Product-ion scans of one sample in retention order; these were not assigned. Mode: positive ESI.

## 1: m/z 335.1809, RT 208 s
85.0634 | 6%; 130.0558 | 6%; 142.1232 | 5%; 160.0772 | 97%; 161.0764 | 8%; 174.0926 | 100%; 175.1039 | 6%; 176.0943 | 13%; 223.1133 | 7%; 235.1446 | 5%; 237.1100 | 8%; 251.1187 | 10%; 269.0960 | 6%; 335.1805 | 37%.

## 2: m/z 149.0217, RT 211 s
104.0097 | 3%; 105.0693 | 5%; 121.0343 | 13%; 130.0842 | 2%; 136.1138 | 3%; 149.0216 | 100%.

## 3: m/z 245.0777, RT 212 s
83.0197 | 13%; 84.9549 | 9%; 99.0782 | 10%; 109.0165 | 11%; 120.0788 | 31%; 163.0021 | 12%; 177.1133 | 11%; 182.1062 | 12%; 185.0270 | 14%; 197.1256 | 21%; 200.0521 | 11%; 201.1086 | 11%; 202.1047 | 13%; 245.0781 | 100%.

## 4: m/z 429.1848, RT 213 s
97.9872 | 3%; 133.0558 | 4%; 168.9272 | 4%; 174.9517 | 4%; 195.0896 | 3%; 204.0368 | 3%; 224.1041 | 7%; 228.0340 | 5%; 342.8769 | 4%; 348.0977 | 4%; 400.0304 | 3%; 406.1602 | 4%; 411.2527 | 4%; 429.1835 | 100%.

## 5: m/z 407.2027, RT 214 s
78.0357 | 5%; 99.0785 | 5%; 134.0257 | 7%; 154.1177 | 5%; 174.0931 | 100%; 175.0944 | 6%; 176.1082 | 48%; 232.0962 | 10%; 309.1292 | 21%; 407.2020 | 12%.

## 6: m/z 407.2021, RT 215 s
134.0248 | 16%; 134.0450 | 13%; 174.0937 | 100%; 176.1113 | 45%; 177.1109 | 29%; 194.0443 | 11%; 232.0989 | 21%; 271.8927 | 10%; 291.1172 | 11%; 309.1332 | 14%; 335.1166 | 15%; 361.1902 | 14%; 391.2056 | 11%; 405.2649 | 14%.

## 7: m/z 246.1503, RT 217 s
78.0353 | 27%; 82.0716 | 11%; 99.0703 | 8%; 116.1055 | 8%; 120.0805 | 29%; 120.9830 | 8%; 148.0872 | 11%; 176.1082 | 100%; 177.1107 | 26%; 181.0939 | 8%; 198.9842 | 8%; 217.0150 | 8%; 217.1341 | 14%; 225.1230 | 9%.

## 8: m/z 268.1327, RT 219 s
79.0561 | 3%; 95.0551 | 5%; 152.1045 | 3%; 154.9621 | 3%; 155.9747 | 3%; 156.9854 | 4%; 200.1512 | 2%; 222.1421 | 4%; 238.9122 | 3%; 246.1197 | 3%; 249.0312 | 2%; 249.1854 | 3%; 266.0810 | 2%; 268.1330 | 100%.

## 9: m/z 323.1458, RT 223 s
82.0342 | 7%; 125.0274 | 5%; 183.0522 | 6%; 209.1228 | 6%; 229.9977 | 5%; 251.1267 | 15%; 259.1238 | 5%; 263.1563 | 7%; 267.0753 | 7%; 299.0904 | 6%; 304.8840 | 6%; 321.1734 | 5%; 321.2250 | 6%; 323.1425 | 100%.

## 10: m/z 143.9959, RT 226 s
79.0172 | 35%; 81.0195 | 19%; 84.9563 | 33%; 88.0220 | 100%; 90.0209 | 21%; 91.0295 | 16%; 91.0786 | 4%; 97.0275 | 46%; 100.0350 | 18%; 102.0299 | 8%; 111.0336 | 10%; 120.0176 | 7%.

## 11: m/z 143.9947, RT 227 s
79.0175 | 18%; 84.9592 | 17%; 88.0229 | 100%; 97.0256 | 15%; 100.0302 | 18%; 102.0309 | 10%; 111.0374 | 9%; 122.0166 | 17%; 138.9941 | 6%; 142.0621 | 8%.

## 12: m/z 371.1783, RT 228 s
83.0821 | 1%; 116.0696 | 2%; 122.0552 | 2%; 142.1236 | 2%; 230.0646 | 3%; 248.0681 | 2%; 272.0956 | 2%; 281.2477 | 2%; 305.9979 | 1%; 311.1201 | 2%; 312.0602 | 2%; 336.1293 | 1%; 369.2971 | 2%; 371.1790 | 100%.

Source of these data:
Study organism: Homo sapiens
Acquired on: maXis
Extract: SPE, 100% methanol elution
Setting: anaerobic
Material: culture supernatant
Medium: reinforced clostridial medium
Method: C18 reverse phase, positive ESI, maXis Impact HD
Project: HMP cultures full set
MassIVE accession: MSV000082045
